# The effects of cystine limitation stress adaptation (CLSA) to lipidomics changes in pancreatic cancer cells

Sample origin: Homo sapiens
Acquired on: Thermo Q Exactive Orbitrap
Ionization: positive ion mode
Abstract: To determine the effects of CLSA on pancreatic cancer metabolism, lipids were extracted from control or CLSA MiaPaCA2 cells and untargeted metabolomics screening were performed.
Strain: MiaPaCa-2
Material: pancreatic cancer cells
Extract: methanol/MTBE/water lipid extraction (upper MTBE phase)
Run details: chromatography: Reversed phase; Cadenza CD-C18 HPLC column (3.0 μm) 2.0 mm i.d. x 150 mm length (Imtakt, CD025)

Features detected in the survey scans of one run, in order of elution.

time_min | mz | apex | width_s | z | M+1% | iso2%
2.12 | 388.306 | 1.7e6 | 26 | - | - | -
2.12 | 149.023 | 1.6e6 | 20 | - | - | -
2.12 | 207.174 | 1.6e6 | 20 | - | - | -
2.12 | 344.316 | 1.6e6 | 17 | - | - | -
2.12 | 348.274 | 1.5e6 | 26 | - | - | -
2.12 | 241.180 | 1.3e6 | 16 | - | - | -
2.12 | 402.321 | 1.3e6 | 26 | - | - | -
2.12 | 255.195 | 1.2e6 | 33 | - | - | -
2.12 | 302.269 | 1.2e6 | 20 | - | - | -
2.12 | 364.269 | 1.2e6 | 26 | - | - | -
2.12 | 316.284 | 1.2e6 | 29 | - | - | -
2.12 | 324.217 | 1.1e6 | 13 | - | - | -
2.12 | 392.300 | 1.1e6 | 20 | - | - | -
2.12 | 192.138 | 9.3e5 | 43 | - | - | -
2.12 | 253.180 | 9.3e5 | 16 | - | - | -
2.12 | 330.300 | 9.1e5 | 25 | - | - | -
2.12 | 271.190 | 9.0e5 | 30 | - | - | -
2.12 | 340.212 | 7.6e5 | 16 | - | - | -
2.12 | 460.327 | 7.0e5 | 47 | - | - | -
2.12 | 326.269 | 3.4e5 | 20 | - | - | -
2.18 | 304.212 | 2.9e6 | 25 | - | - | -
2.18 | 319.186 | 2.8e6 | 13 | - | - | -
2.18 | 258.137 | 2.6e6 | 13 | - | - | -
2.18 | 360.274 | 2.4e6 | 30 | - | - | -
2.18 | 390.285 | 2.4e6 | 30 | - | - | -
2.18 | 402.285 | 2.4e6 | 53 | - | - | -
2.18 | 386.290 | 2.2e6 | 23 | - | - | -
2.18 | 223.096 | 2.2e6 | 31 | - | - | -
2.18 | 327.008 | 1.9e6 | 16 | - | - | -
2.18 | 396.275 | 1.8e6 | 16 | - | - | -
2.18 | 260.222 | 1.7e6 | 26 | - | - | -
2.18 | 329.005 | 1.6e6 | 16 | - | - | -
2.18 | 342.300 | 1.4e6 | 31 | - | - | -
2.18 | 320.295 | 1.3e6 | 29 | - | - | -
2.18 | 312.180 | 1.3e6 | 13 | - | - | -
2.18 | 354.227 | 1.2e6 | 16 | - | - | -
2.18 | 308.243 | 9.5e5 | 13 | - | - | -
2.18 | 420.332 | 8.7e5 | 37 | - | - | -
2.18 | 384.310 | 8.2e5 | 30 | - | - | -
2.18 | 368.243 | 7.6e5 | 25 | - | - | -
2.18 | 270.206 | 6.8e5 | 26 | - | - | -
2.23 | 294.227 | 2.5e6 | 13 | - | - | -
2.23 | 594.161 | 2.1e6 | 13 | - | - | -
2.23 | 348.238 | 2.0e6 | 56 | - | - | -
2.23 | 158.154 | 2.0e6 | 13 | - | - | -
2.23 | 257.175 | 1.9e6 | 20 | - | - | -
2.23 | 320.243 | 1.6e6 | 26 | - | - | -
2.23 | 360.201 | 1.3e6 | 29 | - | - | -
2.23 | 376.306 | 1.2e6 | 29 | - | - | -
2.23 | 322.222 | 9.7e5 | 26 | - | - | -
2.23 | 390.321 | 9.3e5 | 16 | - | - | -
2.23 | 414.358 | 9.1e5 | 10 | - | - | -
2.23 | 448.254 | 8.8e5 | 20 | - | - | -
2.23 | 285.206 | 8.5e5 | 16 | - | - | -
2.23 | 416.337 | 8.5e5 | 31 | - | - | -
2.23 | 434.312 | 8.5e5 | 29 | - | - | -
2.23 | 458.347 | 8.0e5 | 23 | - | - | -
2.23 | 299.184 | 7.4e5 | 16 | - | - | -
2.23 | 325.200 | 5.7e5 | 23 | - | - | -
2.23 | 448.327 | 5.6e5 | 33 | - | - | -
2.23 | 506.333 | 5.2e5 | 23 | - | - | -
2.23 | 460.363 | 4.9e5 | 16 | - | - | -
2.23 | 490.337 | 4.5e5 | 23 | - | - | -
2.23 | 331.267 | 4.3e5 | 23 | - | - | -
2.23 | 223.169 | 3.8e5 | 26 | - | - | -
2.29 | 416.301 | 2.3e6 | 20 | - | - | -
2.29 | 404.337 | 1.7e6 | 16 | - | - | -
2.29 | 362.290 | 1.2e6 | 29 | - | - | -
2.29 | 298.274 | 9.7e5 | 13 | - | - | -
2.29 | 442.353 | 9.5e5 | 20 | - | - | -
2.29 | 269.211 | 9.3e5 | 16 | - | - | -
2.29 | 444.332 | 8.2e5 | 28 | - | - | -
2.29 | 432.332 | 6.5e5 | 17 | - | - | -
2.29 | 464.322 | 6.4e5 | 20 | - | - | -
2.29 | 674.505 | 5.7e5 | 13 | - | - | -
2.29 | 297.206 | 4.9e5 | 20 | - | - | -
2.29 | 225.185 | 4.9e5 | 23 | - | - | -
2.29 | 213.233 | 3.8e5 | 15 | - | - | -
2.34 | 274.274 | 4.3e6 | 13 | - | - | -
2.34 | 488.314 | 4.3e6 | 13 | - | - | -
2.34 | 285.106 | 3.2e6 | 15 | 1 | 17 | -
2.34 | 493.375 | 3.0e6 | 12 | - | - | -
2.34 | 387.193 | 3.0e6 | 13 | - | - | -
2.34 | 358.295 | 2.6e6 | 33 | - | - | -
2.34 | 404.264 | 2.3e6 | 57 | 1 | 26 | -
2.34 | 291.089 | 2.0e6 | 13 | - | - | -
2.34 | 310.201 | 1.7e6 | 22 | - | - | -
2.34 | 432.296 | 1.6e6 | 29 | - | - | -
2.34 | 248.186 | 1.6e6 | 16 | - | - | -
2.34 | 378.249 | 1.4e6 | 56 | - | - | -
2.34 | 231.159 | 1.4e6 | 13 | - | - | -
2.34 | 522.365 | 1.1e6 | 13 | - | - | -
2.34 | 227.201 | 8.8e5 | 13 | - | - | -
2.34 | 398.326 | 7.3e5 | 34 | - | - | -
2.34 | 450.306 | 6.2e5 | 20 | - | - | -
2.34 | 229.180 | 5.9e5 | 23 | - | - | -
2.34 | 373.314 | 5.5e5 | 13 | - | - | -
2.34 | 187.133 | 5.5e5 | 12 | - | - | -
2.34 | 408.295 | 4.7e5 | 20 | - | - | -
2.34 | 306.155 | 4.6e5 | 23 | - | - | -
2.34 | 396.222 | 4.4e5 | 23 | - | - | -
2.40 | 400.342 | 4.1e6 | 20 | 1 | 20 | -
2.40 | 356.316 | 3.3e6 | 15 | - | - | -
2.40 | 245.175 | 2.9e6 | 25 | - | - | -
2.40 | 288.290 | 2.6e6 | 19 | - | - | -
2.40 | 409.281 | 2.2e6 | 12 | - | - | -
2.40 | 438.379 | 1.9e6 | 9 | - | - | -
2.40 | 386.326 | 1.9e6 | 27 | - | - | -
2.40 | 314.269 | 1.4e6 | 46 | - | - | -
2.40 | 438.271 | 1.4e6 | 15 | - | - | -
2.40 | 418.317 | 1.3e6 | 28 | - | - | -
2.40 | 328.285 | 1.2e6 | 32 | - | - | -
2.40 | 267.195 | 7.9e5 | 41 | - | - | -
2.40 | 286.274 | 7.4e5 | 34 | - | - | -
2.40 | 352.249 | 7.0e5 | 18 | - | - | -
2.40 | 536.343 | 7.0e5 | 13 | - | - | -
2.40 | 152.071 | 4.5e5 | 34 | - | - | -
2.45 | 299.222 | 2.5e6 | 21 | - | - | -
2.45 | 258.243 | 1.3e6 | 10 | - | - | -
2.45 | 286.238 | 1.3e6 | 39 | - | - | -
2.45 | 250.217 | 1.2e6 | 10 | - | - | -
2.45 | 386.280 | 1.1e6 | 10 | - | - | -
2.45 | 226.217 | 1.0e6 | 15 | - | - | -
2.45 | 372.264 | 7.8e5 | 10 | - | - | -
2.45 | 376.196 | 6.2e5 | 41 | - | - | -
2.49 | 153.127 | 3.9e6 | 15 | - | - | -
2.49 | 352.261 | 3.2e6 | 10 | - | - | -
2.49 | 400.296 | 3.0e6 | 12 | - | - | -
2.49 | 256.263 | 2.5e6 | 12 | - | - | -
2.49 | 272.258 | 2.0e6 | 12 | - | - | -
2.49 | 214.253 | 2.0e6 | 19 | - | - | -
2.49 | 201.149 | 1.9e6 | 12 | - | - | -
2.49 | 328.321 | 1.5e6 | 15 | - | - | -
2.49 | 402.358 | 1.0e6 | 21 | - | - | -
2.53 | 304.314 | 2.7e6 | 14 | - | - | -
2.53 | 416.373 | 2.1e6 | 15 | - | - | -
2.53 | 374.326 | 1.7e6 | 20 | - | - | -
2.53 | 304.276 | 1.5e6 | 14 | - | - | -
2.53 | 151.148 | 1.1e6 | 9 | - | - | -
2.53 | 243.195 | 1.0e6 | 21 | - | - | -
2.53 | 388.342 | 9.9e5 | 23 | - | - | -
2.53 | 344.233 | 4.8e5 | 12 | - | - | -
2.53 | 478.265 | 3.9e5 | 21 | - | - | -
2.57 | 230.248 | 4.7e6 | 17 | - | - | -
2.57 | 163.075 | 4.6e6 | 16 | - | - | -
2.57 | 362.254 | 3.0e6 | 19 | - | - | -
2.57 | 342.264 | 2.1e6 | 28 | - | - | -
2.57 | 452.322 | 1.8e6 | 15 | - | - | -
2.57 | 370.295 | 1.3e6 | 44 | - | - | -
2.57 | 297.243 | 9.1e5 | 22 | - | - | -
2.57 | 212.237 | 8.4e5 | 9 | - | - | -
2.57 | 300.290 | 4.2e5 | 17 | - | - | -
2.60 | 304.285 | 4.7e6 | 14 | - | - | -
2.60 | 402.227 | 4.6e6 | 13 | 1 | 28 | -
2.60 | 304.282 | 4.5e6 | 14 | 1 | 21 | -
2.60 | 244.263 | 1.3e6 | 21 | - | - | -
2.60 | 301.237 | 5.1e5 | 21 | - | - | -
2.60 | 281.211 | 4.5e5 | 27 | - | - | -
2.60 | 534.327 | 3.9e5 | 37 | - | - | -
2.64 | 430.259 | 3.6e6 | 13 | 1 | 31 | -
2.64 | 416.243 | 3.4e6 | 13 | - | - | -
2.64 | 473.327 | 1.6e6 | 12 | 2 | 47 | -
2.64 | 350.253 | 1.3e6 | 53 | - | - | -
2.64 | 420.296 | 1.3e6 | 17 | - | - | -
2.64 | 444.368 | 1.1e6 | 14 | - | - | -
2.64 | 464.286 | 9.2e5 | 24 | - | - | -
2.64 | 323.189 | 8.5e5 | 9 | - | - | -
2.68 | 270.149 | 5.5e6 | 14 | 1 | 19 | -
2.68 | 388.212 | 3.2e6 | 13 | - | - | -
2.68 | 451.314 | 2.7e6 | 17 | 2 | 37 | -
2.68 | 840.568 | 2.7e6 | 12 | 1 | 46 | -
2.68 | 343.248 | 1.7e6 | 15 | - | - | -
2.68 | 371.269 | 1.7e6 | 12 | - | - | -
2.68 | 492.317 | 1.5e6 | 14 | - | - | -
2.68 | 478.301 | 1.1e6 | 24 | - | - | -
2.68 | 928.620 | 1.1e6 | 9 | - | - | -
2.68 | 430.353 | 9.7e5 | 12 | - | - | -
2.68 | 422.275 | 8.7e5 | 12 | - | - | -
2.68 | 365.136 | 8.3e5 | 11 | - | - | -
2.68 | 234.185 | 7.0e5 | 9 | - | - | -
2.68 | 361.242 | 6.2e5 | 10 | - | - | -
2.68 | 141.091 | 6.2e5 | 7 | - | - | -
2.68 | 405.268 | 6.2e5 | 10 | - | - | -
2.72 | 372.217 | 5.0e6 | 12 | 1 | 31 | -
2.72 | 330.170 | 3.5e6 | 12 | - | - | -
2.72 | 259.190 | 2.8e6 | 12 | - | - | -
2.72 | 374.254 | 2.3e6 | 24 | - | - | -
2.72 | 429.301 | 2.0e6 | 12 | 2 | 55 | -
2.72 | 372.274 | 1.9e6 | 17 | - | - | -
2.72 | 362.326 | 1.9e6 | 10 | - | - | -
2.72 | 320.279 | 1.5e6 | 10 | - | - | -
2.72 | 884.594 | 1.4e6 | 12 | - | - | -
2.72 | 360.311 | 1.4e6 | 10 | - | - | -
2.72 | 495.340 | 1.3e6 | 14 | - | - | -
2.72 | 476.322 | 1.1e6 | 12 | - | - | -
2.72 | 325.237 | 1.1e6 | 21 | - | - | -
2.72 | 464.322 | 1.0e6 | 12 | - | - | -
2.72 | 364.269 | 8.5e5 | 19 | - | - | -
2.72 | 335.125 | 8.0e5 | 10 | - | - | -
2.72 | 494.296 | 7.6e5 | 24 | - | - | -
2.72 | 428.337 | 7.4e5 | 10 | - | - | -
2.72 | 352.197 | 7.0e5 | 43 | - | - | -
2.72 | 536.343 | 6.4e5 | 12 | - | - | -
2.72 | 446.277 | 6.2e5 | 14 | - | - | -
2.72 | 504.353 | 5.8e5 | 12 | - | - | -
2.72 | 474.306 | 5.7e5 | 19 | - | - | -
2.75 | 400.248 | 5.3e6 | 10 | 1 | 33 | -
2.75 | 796.542 | 4.9e6 | 15 | 1 | 50 | -
2.75 | 386.232 | 4.8e6 | 12 | 1 | 27 | -
2.75 | 418.280 | 3.6e6 | 49 | 1 | 20 | -
2.75 | 462.306 | 3.0e6 | 43 | - | - | -
2.75 | 406.280 | 2.7e6 | 50 | 1 | 33 | -
2.75 | 376.269 | 1.9e6 | 19 | - | - | -
2.75 | 278.233 | 1.6e6 | 12 | - | - | -
2.75 | 392.264 | 1.4e6 | 16 | - | - | -
2.75 | 276.217 | 1.3e6 | 12 | - | - | -
2.75 | 232.191 | 1.1e6 | 10 | - | - | -
2.75 | 356.243 | 9.9e5 | 19 | - | - | -
2.75 | 334.295 | 9.8e5 | 10 | - | - | -
2.75 | 430.280 | 8.4e5 | 7 | - | - | -
2.75 | 436.291 | 8.0e5 | 10 | - | - | -
2.75 | 426.358 | 7.4e5 | 31 | - | - | -
2.75 | 167.013 | 6.5e5 | 10 | - | - | -
2.75 | 450.270 | 6.5e5 | 53 | - | - | -
2.75 | 430.317 | 6.4e5 | 12 | - | - | -
2.75 | 358.331 | 6.3e5 | 40 | - | - | -
2.75 | 476.286 | 5.8e5 | 10 | - | - | -
2.75 | 460.290 | 5.8e5 | 21 | - | - | -
2.75 | 344.207 | 5.8e5 | 12 | - | - | -
2.75 | 506.333 | 5.6e5 | 14 | - | - | -
2.75 | 213.233 | 5.5e5 | 10 | - | - | -
2.75 | 432.260 | 5.2e5 | 17 | - | - | -
2.75 | 456.368 | 4.9e5 | 10 | - | - | -
2.75 | 167.154 | 4.7e5 | 12 | - | - | -
2.80 | 288.253 | 2.3e6 | 14 | - | - | -
2.80 | 298.347 | 1.4e6 | 12 | - | - | -
2.80 | 428.374 | 1.0e6 | 13 | - | - | -
2.80 | 274.238 | 8.0e5 | 10 | - | - | -
2.85 | 354.277 | 3.6e6 | 12 | - | - | -
2.85 | 318.315 | 2.1e6 | 10 | - | - | -
2.85 | 458.324 | 1.2e6 | 11 | - | - | -
2.85 | 340.261 | 1.2e6 | 12 | - | - | -
2.89 | 500.371 | 5.3e6 | 13 | - | - | -
2.91 | 190.050 | 3.8e6 | 12 | - | - | -
2.91 | 595.267 | 3.2e6 | 10 | - | - | -
2.91 | 486.356 | 2.7e6 | 13 | - | - | -
2.91 | 537.340 | 2.2e6 | 8 | - | - | -
2.91 | 472.340 | 7.7e5 | 15 | - | - | -
2.95 | 296.185 | 5.2e6 | 12 | - | - | -
2.95 | 344.279 | 3.4e6 | 34 | 1 | 16 | -
2.95 | 337.212 | 2.5e6 | 12 | - | - | -
2.95 | 553.314 | 2.4e6 | 12 | - | - | -
2.95 | 509.288 | 2.0e6 | 14 | 1 | 50 | -
2.95 | 597.340 | 1.0e6 | 8 | - | - | -
2.98 | 265.143 | 5.2e6 | 12 | 1 | 11 | -
2.98 | 449.287 | 5.1e6 | 14 | 1 | 39 | -
2.98 | 493.314 | 5.1e6 | 12 | - | - | -
2.98 | 279.011 | 2.7e6 | 15 | - | - | -
2.98 | 167.034 | 2.6e6 | 12 | - | - | -
2.98 | 279.311 | 2.1e6 | 8 | - | - | -
2.98 | 379.216 | 1.7e6 | 567 | - | - | -
3.02 | 271.227 | 1.6e6 | 23 | - | - | -
3.02 | 422.239 | 1.4e6 | 12 | - | - | -
3.02 | 572.453 | 9.5e5 | 10 | - | - | -
3.05 | 405.261 | 3.3e6 | 13 | 1 | 27 | -
3.05 | 227.128 | 9.4e5 | 19 | - | - | -
3.09 | 305.303 | 3.7e6 | 11 | - | - | -
3.09 | 372.311 | 3.7e6 | 15 | - | - | -
3.09 | 484.400 | 3.7e6 | 13 | - | - | -
3.09 | 528.426 | 2.7e6 | 10 | 1 | 35 | -
3.09 | 442.353 | 2.5e6 | 13 | - | - | -
3.09 | 486.379 | 2.4e6 | 11 | - | - | -
3.09 | 470.384 | 1.5e6 | 11 | - | - | -
3.09 | 500.394 | 1.3e6 | 11 | - | - | -
3.09 | 514.410 | 1.1e6 | 11 | - | - | -
3.09 | 472.363 | 9.3e5 | 13 | - | - | -
3.09 | 331.093 | 9.3e5 | 13 | - | - | -
3.09 | 300.253 | 7.4e5 | 26 | - | - | -
3.09 | 421.235 | 6.5e5 | 11 | - | - | -
3.09 | 383.279 | 5.9e5 | 11 | - | - | -
3.15 | 440.373 | 1.8e6 | 14 | - | - | -
3.15 | 456.368 | 1.7e6 | 11 | - | - | -
3.15 | 412.342 | 1.3e6 | 14 | - | - | -
3.15 | 428.337 | 1.2e6 | 13 | - | - | -
3.15 | 568.340 | 1.1e6 | 17 | - | - | -
3.15 | 386.327 | 8.6e5 | 19 | - | - | -
3.15 | 358.295 | 7.1e5 | 68 | - | - | -
3.15 | 271.154 | 6.5e5 | 11 | - | - | -
3.15 | 316.321 | 6.2e5 | 27 | - | - | -
3.15 | 440.358 | 5.3e5 | 14 | - | - | -
3.15 | 299.222 | 5.0e5 | 11 | - | - | -
3.15 | 330.300 | 4.9e5 | 14 | - | - | -
3.15 | 239.128 | 4.5e5 | 24 | - | - | -
3.20 | 398.326 | 4.6e6 | 14 | 1 | 23 | -
3.20 | 312.253 | 2.0e6 | 12 | 1 | 18 | -
3.20 | 384.311 | 1.3e6 | 16 | - | - | -
3.20 | 396.346 | 7.6e5 | 12 | - | - | -
3.20 | 414.358 | 6.4e5 | 19 | - | - | -
3.20 | 228.269 | 5.3e5 | 16 | - | - | -
3.20 | 418.316 | 4.2e5 | 19 | - | - | -
3.24 | 468.308 | 2.2e6 | 19 | - | - | -
3.24 | 242.284 | 2.2e6 | 16 | - | - | -
3.24 | 426.358 | 1.9e6 | 14 | 1 | 21 | -
3.24 | 352.306 | 1.5e6 | 13 | - | - | -
3.24 | 520.348 | 1.0e6 | 17 | - | - | -
3.24 | 342.300 | 6.9e5 | 34 | - | - | -
3.24 | 372.347 | 6.1e5 | 25 | - | - | -
3.24 | 495.328 | 5.3e5 | 13 | - | - | -
3.24 | 340.248 | 3.7e5 | 35 | - | - | -
3.29 | 526.293 | 5.7e6 | 18 | 1 | 25 | 9
3.29 | 325.237 | 9.1e5 | 15 | - | - | -
3.29 | 258.279 | 6.3e5 | 13 | - | - | -
3.29 | 292.248 | 5.2e5 | 15 | - | - | -
3.29 | 390.321 | 4.6e5 | 17 | - | - | -
3.29 | 235.169 | 4.4e5 | 32 | - | - | -
3.29 | 364.258 | 3.5e5 | 14 | - | - | -
3.33 | 308.279 | 2.2e6 | 15 | - | - | -
3.33 | 283.227 | 1.1e6 | 17 | - | - | -
3.33 | 330.264 | 1.1e6 | 457 | - | - | -
3.33 | 300.992 | 9.3e5 | 13 | - | - | -
3.33 | 332.527 | 9.2e5 | 16 | - | - | -
3.33 | 272.186 | 8.5e5 | 452 | - | - | -
3.33 | 392.373 | 5.9e5 | 10 | - | - | -
3.33 | 564.338 | 4.9e5 | 32 | - | - | -
3.37 | 315.174 | 4.6e6 | 12 | - | - | -
3.37 | 544.340 | 2.9e6 | 21 | 1 | 34 | -
3.37 | 264.253 | 2.9e6 | 15 | 1 | 9 | -
3.37 | 494.323 | 2.4e6 | 21 | - | - | -
3.37 | 332.310 | 2.3e6 | 16 | - | - | -
3.37 | 332.315 | 1.8e6 | 12 | - | - | -
3.37 | 316.176 | 1.7e6 | 19 | - | - | -
3.37 | 332.140 | 1.0e6 | 16 | - | - | -
3.37 | 388.306 | 9.1e5 | 56 | - | - | -
3.37 | 452.313 | 8.1e5 | 22 | - | - | -
3.37 | 383.327 | 7.2e5 | 12 | - | - | -
3.37 | 504.317 | 6.3e5 | 21 | - | - | -
3.37 | 458.311 | 6.3e5 | 76 | - | - | -
3.37 | 550.322 | 5.8e5 | 17 | - | - | -
3.37 | 466.301 | 5.6e5 | 34 | - | - | -
3.37 | 345.247 | 5.2e5 | 25 | - | - | -
3.37 | 339.141 | 5.0e5 | 24 | - | - | -
3.37 | 570.421 | 4.8e5 | 11 | - | - | -
3.37 | 448.342 | 4.5e5 | 15 | - | - | -
3.40 | 416.295 | 2.5e6 | 12 | 1 | 39 | -
3.40 | 247.227 | 1.4e6 | 12 | - | - | -
3.40 | 424.342 | 9.4e5 | 20 | - | - | -
3.40 | 634.452 | 8.5e5 | 9 | - | - | -
3.40 | 329.269 | 8.3e5 | 42 | - | - | -
3.40 | 384.347 | 7.9e5 | 36 | - | - | -
3.40 | 444.368 | 7.6e5 | 13 | - | - | -
3.40 | 356.316 | 7.3e5 | 24 | - | - | -
3.40 | 370.332 | 6.7e5 | 33 | - | - | -
3.40 | 197.117 | 5.4e5 | 15 | - | - | -
3.40 | 306.300 | 5.3e5 | 13 | - | - | -
3.45 | 144.175 | 4.3e6 | 116 | - | - | -
3.45 | 440.264 | 2.1e6 | 20 | 1 | 23 | -
3.45 | 590.426 | 9.3e5 | 15 | - | - | -
3.45 | 343.248 | 8.7e5 | 14 | - | - | -
3.45 | 524.275 | 7.7e5 | 22 | - | - | -
3.45 | 430.349 | 7.6e5 | 22 | - | - | -
3.45 | 433.343 | 7.3e5 | 12 | - | - | -
3.45 | 526.395 | 7.1e5 | 7 | - | - | -
3.45 | 365.237 | 4.9e5 | 72 | - | - | -
3.45 | 257.211 | 4.5e5 | 19 | - | - | -
3.49 | 158.190 | 2.9e6 | 230 | - | - | -
3.49 | 314.269 | 7.2e5 | 29 | - | - | -
3.49 | 402.358 | 7.1e5 | 25 | - | - | -
3.49 | 297.242 | 6.2e5 | 36 | - | - | -
3.49 | 398.363 | 5.5e5 | 29 | - | - | -
3.49 | 240.232 | 4.9e5 | 38 | - | - | -
3.49 | 416.337 | 4.8e5 | 67 | - | - | -
3.49 | 262.201 | 3.7e5 | 41 | - | - | -
3.49 | 237.170 | 3.6e5 | 41 | - | - | -
3.49 | 532.312 | 3.5e5 | 22 | - | - | -
3.52 | 570.355 | 7.9e5 | 22 | - | - | -
3.52 | 348.274 | 7.4e5 | 81 | - | - | -
3.52 | 227.201 | 5.5e5 | 17 | - | - | -
3.52 | 377.272 | 5.1e5 | 39 | - | - | -
3.52 | 173.209 | 4.1e5 | 38 | - | - | -
3.52 | 248.186 | 3.9e5 | 20 | - | - | -
3.57 | 388.342 | 1.0e6 | 27 | - | - | -
3.57 | 546.400 | 9.2e5 | 20 | - | - | -
3.57 | 416.374 | 6.5e5 | 39 | - | - | -
3.57 | 374.327 | 5.8e5 | 32 | - | - | -
3.57 | 532.348 | 5.1e5 | 57 | - | - | -
3.57 | 394.207 | 4.4e5 | 70 | - | - | -
3.57 | 332.280 | 4.3e5 | 79 | - | - | -
3.57 | 592.370 | 3.9e5 | 36 | - | - | -
3.57 | 360.311 | 3.8e5 | 53 | - | - | -
3.57 | 488.285 | 3.5e5 | 16 | - | - | -
3.57 | 331.231 | 3.4e5 | 62 | - | - | -
3.61 | 528.309 | 3.1e6 | 24 | 1 | 32 | -
3.61 | 346.295 | 1.8e6 | 30 | 1 | 21 | -
3.61 | 430.389 | 1.4e6 | 32 | 1 | 33 | -
3.61 | 304.248 | 1.1e6 | 22 | - | - | -
3.61 | 316.238 | 1.1e6 | 14 | - | - | -
3.61 | 502.374 | 9.9e5 | 15 | - | - | -
3.61 | 432.323 | 4.7e5 | 31 | - | - | -
3.66 | 520.341 | 1.2e6 | 22 | 1 | 27 | -
3.66 | 409.343 | 1.1e6 | 12 | 1 | 43 | -
